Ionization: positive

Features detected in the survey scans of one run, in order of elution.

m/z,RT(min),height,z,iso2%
663.444,13.90,1.4e1,-,-
746.553,13.90,1.2e1,-,-
606.582,13.90,9.1e0,-,-
594.597,13.91,1.0e1,-,-
590.565,13.92,1.1e1,-,-
186.978,13.93,3.2e1,-,-
241.880,13.93,2.4e1,-,-
562.514,13.93,1.0e1,-,-
243.882,13.94,4.6e1,-,-
165.983,13.94,2.4e1,-,-
245.875,13.94,2.2e1,-,-
144.982,13.94,1.4e1,-,-
578.552,13.94,1.4e1,-,-
182.961,13.94,5.2e1,-,-
128.949,13.94,1.3e1,-,-
125.972,13.96,1.3e1,-,-
564.530,13.96,1.1e1,-,-
818.498,13.96,1.0e1,-,-
101.072,13.97,2.4e1,-,-
101.008,13.97,1.7e1,-,-
624.657,13.97,9.1e0,-,-
450.403,13.98,1.4e1,-,-
600.391,13.98,1.0e1,-,-
707.489,13.99,1.3e1,-,-
141.961,14.00,4.4e1,-,-
112.515,14.00,3.6e1,-,-
663.459,14.00,1.4e1,-,-
100.955,14.00,1.4e1,-,-
125.969,14.00,1.2e1,-,-
223.987,14.01,3.8e1,-,-
245.877,14.01,2.3e1,-,-
153.957,14.01,1.2e1,-,-
576.537,14.01,1.1e1,-,-
291.889,14.01,1.0e1,-,-
145.957,14.02,2.6e1,-,-
137.965,14.02,1.6e1,-,-
117.955,14.02,1.3e1,-,-
538.536,14.02,1.2e1,-,-
570.465,14.02,1.2e1,-,-
478.443,14.02,1.1e1,-,-
580.577,14.02,9.1e0,-,-
142.990,14.03,2.8e1,-,-
113.013,14.04,3.3e1,-,-
158.961,14.04,2.5e1,-,-
817.521,14.04,1.9e1,-,-
143.062,14.04,1.0e1,-,-
526.529,14.04,8.1e0,-,-
182.963,14.05,4.8e1,-,-
313.901,14.05,1.8e1,-,-
616.577,14.05,1.0e1,-,-
554.550,14.05,9.3e0,-,-
143.959,14.06,6.8e1,-,-
570.440,14.06,1.4e1,-,-
186.978,14.07,3.3e1,-,-
575.414,14.07,1.8e1,-,-
518.455,14.07,1.2e1,-,-
114.013,14.08,1.4e1,-,-
599.402,14.10,1.3e1,-,-
137.960,14.11,1.7e1,-,-
443.323,14.11,1.7e1,-,-
452.407,14.11,1.7e1,-,-
606.590,14.11,1.3e1,-,-
751.513,14.13,1.3e1,-,-
111.517,14.14,5.4e1,-,-
145.954,14.14,3.3e1,-,-
142.986,14.14,2.3e1,-,-
335.155,14.14,1.6e1,-,-
580.593,14.14,1.4e1,-,-
125.970,14.14,1.3e1,-,-
483.442,14.15,8.1e0,-,-
399.296,14.16,2.1e1,-,-
110.018,14.16,1.9e1,-,-
619.600,14.16,9.1e0,-,-
137.965,14.16,2.1e1,-,-
241.886,14.16,2.0e1,-,-
492.450,14.16,1.4e1,-,-
576.560,14.16,1.2e1,-,-
101.508,14.17,1.1e1,-,-
243.884,14.18,4.8e1,-,-
622.613,14.18,1.2e1,-,-
113.012,14.19,2.8e1,-,-
101.503,14.19,1.8e1,-,-
526.535,14.20,1.1e1,-,-
117.956,14.20,9.9e0,-,-
182.959,14.21,4.9e1,-,-
115.964,14.21,2.6e1,-,-
154.966,14.21,2.0e1,-,-
649.650,14.21,1.5e1,-,-
540.556,14.21,1.1e1,-,-
243.880,14.22,5.0e1,-,-
532.404,14.22,2.4e1,-,-
607.582,14.22,1.0e1,-,-
480.447,14.22,1.9e1,-,-
113.965,14.22,1.5e1,-,-
271.093,14.22,1.5e1,-,-
137.962,14.22,1.1e1,-,-
141.982,14.23,3.9e1,-,-
241.879,14.23,2.2e1,-,-
443.316,14.23,1.6e1,-,-
101.965,14.23,1.2e1,-,-
117.964,14.23,1.2e1,-,-
125.966,14.23,1.1e1,-,-
100.009,14.24,2.4e1,-,-
504.455,14.24,1.7e1,-,-
270.093,14.25,2.9e1,-,-
711.467,14.25,2.6e1,-,-
592.562,14.25,1.7e1,-,-
541.178,14.25,1.5e1,-,-
735.450,14.25,1.3e1,-,-
539.184,14.26,2.5e1,-,-
506.459,14.26,1.7e1,-,-
101.071,14.27,2.3e1,-,-
549.410,14.27,2.1e1,-,-
562.515,14.27,1.1e1,-,-
531.393,14.27,6.4e1,-,-
448.253,14.27,3.1e1,-,-
165.989,14.27,1.3e1,-,-
140.992,14.28,4.5e1,-,-
817.481,14.28,1.8e1,-,-
478.432,14.28,1.8e1,-,-
576.546,14.28,1.6e1,-,-
536.518,14.28,1.5e1,-,-
578.178,14.28,1.5e1,-,-
674.648,14.28,1.0e1,-,-
290.614,14.28,9.1e0,-,-
112.516,14.29,3.6e1,-,-
578.548,14.29,1.6e1,-,-
452.424,14.29,1.5e1,-,-
583.604,14.29,1.0e1,-,-
615.393,14.30,3.2e1,-,-
580.568,14.30,2.1e1,-,-
534.501,14.30,2.0e1,-,-
634.415,14.30,1.8e1,-,-
110.016,14.30,1.8e1,-,-
672.404,14.30,1.5e1,-,-
648.630,14.31,1.3e1,-,-
618.599,14.31,1.1e1,-,-
642.589,14.32,1.3e1,-,-
270.596,14.32,1.0e1,-,-
599.395,14.32,3.0e1,-,-
540.531,14.32,1.5e1,-,-
494.459,14.32,1.5e1,-,-
539.176,14.33,5.7e1,-,-
157.081,14.33,2.4e1,-,-
466.255,14.34,4.1e1,-,-
468.452,14.34,1.8e1,-,-
142.993,14.34,1.6e1,-,-
490.421,14.34,1.5e1,-,-
571.466,14.34,1.0e1,-,-
115.963,14.35,2.7e1,-,-
482.472,14.35,1.6e1,-,-
521.480,14.35,9.1e0,-,-
114.010,14.36,1.3e1,-,-
450.396,14.36,1.2e1,-,-
290.599,14.36,1.0e1,-,-
636.653,14.36,8.1e0,-,-
468.443,14.37,2.1e1,-,-
454.438,14.37,1.9e1,-,-
560.505,14.37,1.1e1,-,-
182.958,14.38,5.4e1,-,-
186.976,14.38,3.7e1,-,-
541.182,14.38,2.9e1,-,-
443.337,14.38,2.4e1,-,-
158.961,14.38,1.9e1,-,-
751.497,14.38,1.0e1,-,-
448.249,14.38,4.4e1,-,-
494.462,14.38,2.3e1,-,-
478.433,14.39,1.8e1,-,-
512.493,14.39,1.1e1,-,-
141.977,14.40,4.2e1,-,-
839.498,14.40,1.6e1,-,-
167.984,14.40,8.1e0,-,-
539.184,14.41,5.9e1,1,-
487.360,14.41,2.8e1,-,-
399.308,14.41,2.3e1,-,-
576.542,14.41,2.1e1,-,-
578.193,14.41,2.0e1,-,-
490.433,14.41,1.8e1,-,-
634.616,14.41,1.4e1,-,-
438.395,14.41,1.4e1,-,-
443.328,14.42,2.0e1,-,-
538.517,14.42,2.0e1,-,-
520.469,14.42,1.9e1,-,-
498.492,14.42,1.6e1,-,-
568.553,14.42,1.5e1,-,-
140.994,14.43,5.3e1,-,-
440.420,14.43,1.7e1,-,-
817.507,14.43,1.5e1,-,-
560.516,14.43,1.4e1,-,-
452.415,14.43,1.4e1,-,-
270.591,14.43,1.2e1,-,-
523.492,14.43,1.1e1,-,-
165.984,14.43,1.6e1,-,-
646.611,14.43,1.5e1,-,-
581.570,14.43,1.2e1,-,-
630.579,14.43,1.2e1,-,-
143.955,14.44,6.1e1,-,-
141.954,14.44,2.7e1,-,-
480.459,14.44,2.3e1,-,-
608.610,14.44,2.1e1,-,-
